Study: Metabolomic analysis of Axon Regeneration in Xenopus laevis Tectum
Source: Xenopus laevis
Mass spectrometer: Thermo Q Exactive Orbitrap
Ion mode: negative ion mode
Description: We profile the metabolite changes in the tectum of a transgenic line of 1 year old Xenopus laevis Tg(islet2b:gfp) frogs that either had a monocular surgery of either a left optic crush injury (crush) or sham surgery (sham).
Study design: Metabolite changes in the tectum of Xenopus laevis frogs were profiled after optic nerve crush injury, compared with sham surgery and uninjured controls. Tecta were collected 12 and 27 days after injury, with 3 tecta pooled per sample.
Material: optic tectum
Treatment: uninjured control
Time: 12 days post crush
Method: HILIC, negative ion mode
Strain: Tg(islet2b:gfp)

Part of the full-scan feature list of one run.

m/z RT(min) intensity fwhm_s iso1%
137.0082 3.38 1.1e6 4 4
89.0232 3.38 4.3e5 7 -
135.0748 3.40 3.8e5 6 -
90.9937 3.43 8.5e5 12 -
91.0107 3.43 6.7e5 7 -
91.0179 3.43 2.7e5 6 -
132.8668 3.45 2.1e6 9 -
107.9927 3.45 5.6e5 6 -
804.5774 3.45 2.7e5 20 -
91.0024 3.47 5.5e8 10 0
89.0232 3.47 4.6e5 7 -
134.0462 3.47 3.1e5 4 -
91.9976 3.50 2.4e6 12 -
107.9927 3.50 1.8e6 6 -
91.0024 3.52 4.9e8 5 -
137.0082 3.52 1.4e6 10 -
235.0835 3.52 1.1e6 9 -
135.0302 3.52 1.0e6 26 -
172.0833 3.52 5.2e5 14 -
91.0024 3.54 5.4e8 6 -
214.1346 3.54 1.7e6 10 -
186.1031 3.54 1.7e6 7 -
219.0966 3.54 1.1e6 10 -
91.0024 3.55 5.0e8 6 -
82.9706 3.55 1.2e6 16 -
173.0844 3.59 7.7e5 10 -
246.1248 3.59 3.9e5 20 -
156.0558 3.59 3.3e5 7 -
91.0024 3.61 5.6e8 4 0
105.0181 3.61 3.5e6 28 -
82.9529 3.61 6.7e5 16 -
71.0125 3.61 3.1e5 45 -
91.0023 3.64 5.5e8 4 0
129.0547 3.64 2.9e5 37 -
91.0024 3.68 5.9e8 10 -
172.0872 3.68 1.1e8 15 10
195.8104 3.68 1.4e7 22 -
218.0932 3.68 1.4e7 15 12
112.9845 3.68 1.2e7 88 2
132.8668 3.68 3.6e6 15 -
214.1346 3.68 2.7e6 8 16
186.1031 3.68 2.4e6 7 12
200.1189 3.68 2.3e6 16 14
134.8650 3.68 1.5e6 14 -
173.0843 3.68 9.9e5 5 10
160.8412 3.68 8.6e5 17 -
193.8150 3.68 8.1e5 15 -
136.8609 3.68 5.0e5 4 -
232.1090 3.68 4.1e5 10 -
186.0014 3.68 3.7e5 10 -
156.0558 3.68 3.5e5 5 -
244.9854 3.68 2.6e5 10 -
212.9788 3.68 2.3e5 19 -
105.0181 3.69 4.1e6 6 -
524.2787 3.69 1.7e6 23 26
137.0082 3.69 1.5e6 13 -
134.0462 3.69 4.3e5 36 -
209.0564 3.69 3.3e5 46 -
84.9499 3.69 2.5e5 57 -
91.9976 3.71 2.4e6 52 -
82.9706 3.71 1.2e6 4 -
107.9927 3.71 1.1e6 8 -
90.9868 3.75 3.1e5 6 -
80.9736 3.78 4.5e6 25 -
89.0232 3.78 6.9e5 8 -
90.9934 3.78 6.8e5 12 -
91.0119 3.78 6.1e5 5 -
91.0179 3.78 3.1e5 19 -
114.0163 3.80 7.8e5 93 -
160.8417 3.80 3.9e5 5 -
186.1031 3.82 1.8e6 9 -
500.2788 3.82 6.3e5 24 -
498.2631 3.82 2.8e5 15 33
91.0024 3.83 6.1e8 10 0
132.8668 3.83 4.1e6 6 -
134.8650 3.83 1.6e6 6 -
612.3314 3.83 5.4e5 20 28
156.0558 3.83 2.4e5 5 -
68.9944 3.83 2.4e5 77 -
91.0023 3.85 6.0e8 4 0
107.9927 3.85 1.9e6 12 -
135.0748 3.85 6.6e5 10 -
162.8382 3.87 7.9e5 6 -
162.9816 3.87 2.3e5 12 -
134.8639 3.88 2.9e6 15 -
137.0082 3.88 1.8e6 7 -
235.0835 3.88 1.5e6 21 -
566.3469 3.88 1.3e6 21 -
136.8621 3.88 1.1e6 21 -
190.9279 3.88 1.0e6 12 -
540.3312 3.88 9.5e5 26 -
91.0116 3.88 8.1e5 4 -
160.8412 3.88 8.1e5 9 -
538.3156 3.88 8.0e5 24 -
172.0912 3.88 6.2e5 7 -
90.9935 3.88 5.9e5 9 -
256.0496 3.88 5.1e5 29 -
260.1407 3.88 4.9e5 12 -
177.8648 3.88 2.6e5 30 -
878.4987 3.88 2.4e5 20 60
421.2271 3.88 2.3e5 15 -
91.0109 3.90 9.4e5 5 -
88.0027 3.90 5.1e5 49 -
132.8668 3.92 2.1e6 3 -
135.0748 3.92 6.3e5 5 -
89.0232 3.92 5.7e5 10 -
116.9274 3.92 2.3e5 9 -
91.0024 3.94 5.8e8 4 0
189.9310 3.94 4.8e5 13 -
91.0024 3.95 6.0e8 3 3
186.1031 3.95 2.0e6 12 -
82.9529 3.95 6.1e5 9 -
172.0834 3.95 5.9e5 12 -
567.3504 3.95 3.8e5 16 -
128.9585 3.95 2.8e5 58 -
541.3346 3.95 2.7e5 24 -
539.3189 3.95 2.7e5 23 -
161.0712 3.95 2.2e5 36 -
92.9736 3.97 2.2e5 35 -
80.9736 3.99 5.9e6 12 -
105.0181 3.99 5.8e6 23 -
137.0082 3.99 2.1e6 17 -
88.0027 3.99 5.7e5 4 -
117.0182 3.99 3.5e5 77 -
91.0024 4.01 6.7e8 5 2
160.8412 4.02 1.6e6 10 -
187.8604 4.02 6.1e5 8 -
189.8575 4.02 4.0e5 18 -
107.9927 4.04 2.6e6 8 -
82.9707 4.04 1.7e6 21 -
135.0748 4.04 6.4e5 9 -
164.8353 4.04 4.8e5 9 -
103.0137 4.04 3.9e5 60 -
129.0547 4.04 3.5e5 32 -
91.0024 4.06 6.2e8 4 -
93.0067 4.08 5.9e6 18 3
134.8639 4.08 1.4e6 4 -
172.0916 4.08 3.3e5 7 -
162.8382 4.09 2.1e6 10 -
190.9279 4.09 1.1e6 10 -
164.8353 4.09 6.9e5 5 -
82.9529 4.09 4.9e5 14 -
87.0075 4.09 3.3e5 76 -
91.0180 4.09 3.2e5 5 -
195.8104 4.11 1.6e7 14 -
218.0932 4.11 9.6e6 21 -
173.0907 4.11 7.1e6 14 -
132.8668 4.11 2.7e6 10 -
186.1031 4.11 1.5e6 9 -
158.9902 4.11 9.4e5 102 -
189.9310 4.11 8.0e5 15 -
90.9875 4.11 3.8e5 5 -
287.0845 4.11 3.3e5 14 -
82.9707 4.15 2.6e6 5 -
89.0232 4.15 5.8e5 21 -
88.0027 4.15 5.2e5 13 -
91.0024 4.16 6.4e8 6 -
107.9927 4.16 1.9e6 8 -
193.8151 4.16 1.3e6 10 -
75.0075 4.18 7.0e5 52 -
84.0078 4.18 4.5e5 13 -
99.0075 4.18 4.5e5 54 -
80.9736 4.20 9.4e6 12 -
207.8364 4.20 3.9e6 44 2
205.8393 4.20 3.4e6 23 -
286.0812 4.20 2.2e6 16 -
156.0558 4.20 2.4e5 14 -
197.8075 4.22 4.2e7 46 2
195.8104 4.22 3.2e7 44 3
208.0643 4.22 6.3e6 16 10
162.8383 4.22 4.1e6 13 -
160.8412 4.22 3.8e6 8 -
193.8151 4.22 2.0e6 19 -
164.8353 4.22 1.2e6 7 -
255.8222 4.22 1.1e6 60 -
259.8164 4.22 3.8e5 30 -
158.8459 4.22 2.3e5 28 -
91.0024 4.23 6.1e8 9 0
194.1029 4.25 2.0e6 5 -
145.0497 4.25 2.9e5 77 -
92.0058 4.27 1.4e7 3 -
173.0907 4.27 4.3e6 10 -
90.9933 4.27 8.4e5 5 -
91.0113 4.27 5.1e5 10 -
90.9868 4.27 4.2e5 7 -
137.0082 4.29 1.5e6 7 -
91.0106 4.29 4.7e5 7 -
91.0171 4.29 3.7e5 5 -
174.0450 4.29 3.3e5 6 -
194.1029 4.30 3.3e6 5 -
160.8415 4.30 2.5e6 6 -
190.9279 4.30 1.2e6 17 -
189.9310 4.30 8.1e5 12 -
203.7987 4.30 3.5e5 27 -
91.0183 4.30 2.7e5 7 -
90.9880 4.30 2.3e5 10 -
184.0740 4.32 7.1e5 10 -
90.9933 4.32 6.6e5 6 -
90.9788 4.32 3.5e5 5 -
107.9927 4.34 1.4e6 12 -
88.0027 4.34 5.0e5 24 -
91.0255 4.34 4.1e5 8 -
82.9707 4.36 3.6e6 17 -
91.0024 4.37 6.2e8 4 0
121.0284 4.37 2.3e5 72 -
91.0024 4.39 5.9e8 3 0
174.0451 4.39 3.5e5 14 -
176.0422 4.39 2.4e5 16 -
129.0547 4.41 4.1e5 18 -
221.8521 4.43 6.9e5 22 -
223.8492 4.43 2.4e5 8 -
105.0181 4.44 5.6e6 24 -
218.0932 4.44 5.6e6 15 -
194.1029 4.44 5.2e6 7 7
137.0082 4.44 1.8e6 18 -
184.0740 4.44 8.9e5 6 -
568.2687 4.44 7.1e5 19 36
84.0078 4.44 5.1e5 12 -
186.1031 4.46 9.5e5 6 -
189.9310 4.46 6.9e5 6 -
174.9554 4.46 3.0e5 42 -
186.0710 4.46 2.8e5 16 -
121.0132 4.46 2.3e5 64 -
91.0024 4.48 6.1e8 8 -
82.9707 4.48 3.6e6 5 -
162.8383 4.48 2.5e6 7 -
80.9736 4.51 1.0e7 9 -
91.0024 4.53 6.6e8 5 2
135.0748 4.53 9.1e5 45 -
75.0075 4.53 5.8e5 36 -
89.0232 4.53 5.7e5 12 -
91.0024 4.57 6.3e8 4 2
132.8668 4.57 2.3e6 4 -
80.9736 4.58 9.6e6 4 -
162.8383 4.58 3.2e6 7 -
190.9279 4.58 1.6e6 14 -
189.9310 4.58 7.0e5 10 -
82.9707 4.60 3.5e6 24 -
257.8193 4.60 1.2e6 63 -
89.0232 4.60 7.4e5 16 -
116.9274 4.60 3.0e5 16 -
91.0024 4.62 5.9e8 4 0
164.1016 4.62 3.1e5 29 -
164.8357 4.64 8.1e5 5 -
82.9706 4.65 2.8e6 6 -
91.0108 4.65 4.6e5 7 -
90.9787 4.65 2.6e5 9 -
199.8045 4.67 2.0e7 27 -
201.8016 4.67 4.6e6 46 -
193.8151 4.67 2.1e6 10 -
137.0082 4.67 1.6e6 4 -
198.8080 4.67 9.1e5 21 -
84.0078 4.67 5.9e5 17 -
203.7987 4.67 4.2e5 14 -
82.9529 4.67 4.1e5 30 -
497.7265 4.67 2.4e5 9 -
381.1605 4.67 2.4e5 12 -
203.8440 4.69 3.2e5 14 -
91.0024 4.70 5.9e8 9 -
112.9845 4.70 8.7e6 10 -
190.9279 4.70 1.9e6 7 -
164.8353 4.70 1.6e6 10 -
134.8649 4.70 1.5e6 10 -
219.8551 4.70 1.2e6 6 -
221.8522 4.70 9.0e5 14 -
172.0913 4.70 2.7e5 10 -
161.8491 4.70 2.5e5 43 -
172.0833 4.70 2.3e5 6 -
80.9736 4.72 8.0e6 13 -
91.0024 4.74 5.8e8 3 -
499.7235 4.74 2.7e5 9 -
105.0182 4.76 5.7e6 24 -
196.8110 4.76 6.5e5 9 -
137.0082 4.77 2.0e6 17 5
91.0183 4.77 2.7e5 4 -
223.8493 4.81 2.9e5 13 -
161.8416 4.81 2.3e5 21 -
91.0024 4.83 5.5e8 7 -
199.8046 4.83 1.7e7 6 -
160.8413 4.83 6.9e6 10 -
162.8383 4.83 6.5e6 14 3
132.8669 4.83 4.2e6 12 -
134.8639 4.83 2.5e6 14 -
190.9280 4.83 2.1e6 6 4
134.8651 4.83 1.7e6 6 -
136.8621 4.83 1.3e6 13 -
189.9310 4.83 7.0e5 13 -
158.8459 4.83 4.2e5 14 -
256.0497 4.83 4.0e5 20 -
235.9260 4.83 3.7e5 54 -
136.8610 4.83 3.2e5 17 -
170.8701 4.83 2.3e5 12 -
146.9377 4.84 4.3e5 16 -
204.9437 4.84 2.9e5 5 -
166.8324 4.84 2.5e5 14 -
187.8605 4.84 2.5e5 7 -
128.9585 4.84 2.2e5 28 -
89.0232 4.86 3.7e5 5 -
91.0024 4.88 4.4e8 6 -
93.0067 4.88 3.8e6 6 -
91.0024 4.90 3.4e8 4 -
91.0024 4.95 1.2e8 4 -
93.0067 4.97 1.9e6 5 -
91.0024 4.98 2.2e8 4 -
160.8413 4.98 3.9e6 3 -
162.8383 4.98 3.5e6 4 6
190.9280 4.98 8.2e5 8 4
162.8384 5.02 8.1e6 7 2
132.8669 5.02 3.9e6 7 -
173.0907 5.02 2.1e6 7 -
134.8640 5.02 2.0e6 4 -
134.8650 5.02 1.1e6 4 -
136.8622 5.02 1.0e6 7 -
193.8152 5.02 9.2e5 5 -
209.8335 5.02 5.2e5 6 -
219.8551 5.02 5.0e5 4 -
158.8460 5.02 4.9e5 7 -
186.1032 5.02 4.1e5 6 -
214.1347 5.02 3.8e5 7 -
136.8610 5.02 3.4e5 7 -
166.8326 5.02 2.7e5 7 -
219.0967 5.02 2.6e5 6 -
172.0875 5.16 2.9e7 3 -
160.8415 5.16 1.6e7 4 2
134.8641 5.16 2.4e6 6 -
82.9530 5.16 4.2e5 7 -
158.8462 5.18 1.6e6 4 -
163.8390 5.18 5.3e5 4 -
189.9312 5.18 3.7e5 6 -
138.8594 5.18 2.7e5 3 -
194.1032 5.18 2.5e5 4 -
84.9501 5.18 2.3e5 4 -
91.0025 5.19 1.8e8 5 1
172.0874 5.19 7.7e7 5 10
160.8415 5.19 2.4e7 3 2
132.8669 5.19 2.2e7 4 -
112.9845 5.19 1.2e7 7 2
134.8641 5.19 9.7e6 6 -
208.0645 5.19 8.0e6 6 10
218.0935 5.19 8.0e6 4 10
164.8356 5.19 7.5e6 5 -
128.9587 5.19 6.1e6 6 2
136.8622 5.19 5.5e6 6 -
170.8703 5.19 4.2e6 4 -
172.8674 5.19 2.5e6 4 -
286.0815 5.19 2.3e6 5 14
190.9281 5.19 2.0e6 7 3
105.0183 5.19 1.7e6 6 -
186.1034 5.19 1.6e6 3 11
136.8611 5.19 1.6e6 7 -
214.1349 5.19 1.6e6 5 14
180.8992 5.19 1.5e6 4 -
200.1191 5.19 1.4e6 6 15
118.9298 5.19 1.2e6 6 -
123.9011 5.19 1.1e6 3 -
126.8801 5.19 8.1e5 4 -
158.9904 5.19 7.3e5 7 -
166.8326 5.19 7.2e5 5 -
173.0846 5.19 7.2e5 7 13
155.8735 5.19 5.4e5 6 -
256.0499 5.19 5.2e5 4 -
125.8994 5.19 5.0e5 5 -
148.0066 5.19 4.6e5 6 -
120.9269 5.19 4.1e5 8 -
235.0839 5.19 4.0e5 4 -
182.8963 5.19 3.8e5 7 -
174.8644 5.19 3.8e5 4 -
168.8750 5.19 3.0e5 4 -
146.9379 5.19 3.0e5 7 -
156.0561 5.19 3.0e5 3 12
184.8861 5.19 2.9e5 4 -
135.9701 5.19 2.9e5 5 -
250.1120 5.19 2.8e5 4 -
125.8982 5.19 2.8e5 4 -
171.8706 5.19 2.8e5 4 -
204.9438 5.19 2.6e5 7 -
381.1607 5.19 2.6e5 8 -
272.0095 5.19 2.6e5 6 -
222.0803 5.19 2.6e5 5 -
110.8980 5.19 2.5e5 7 -
187.8607 5.19 2.5e5 4 -
206.0126 5.19 2.4e5 6 -
232.1092 5.19 2.4e5 8 -
236.0961 5.19 2.3e5 6 24
132.8669 5.23 1.0e7 6 -
160.8412 5.23 1.8e6 4 -
186.1032 5.23 8.8e5 3 21
137.0081 5.23 2.8e5 6 -
244.0959 5.23 2.3e5 5 -
108.9009 5.23 2.2e5 9 -
80.9737 5.25 4.1e6 6 1
105.0182 5.25 1.7e6 3 -
91.0040 5.25 1.2e6 5 7
91.0044 5.25 5.1e5 5 -
212.9208 5.25 3.0e5 7 -
91.0255 5.25 2.9e5 7 -
91.0048 5.25 2.8e5 4 -
89.0232 5.25 2.6e5 4 -
90.9792 5.25 2.2e5 7 -
91.0024 5.33 3.4e6 4 -
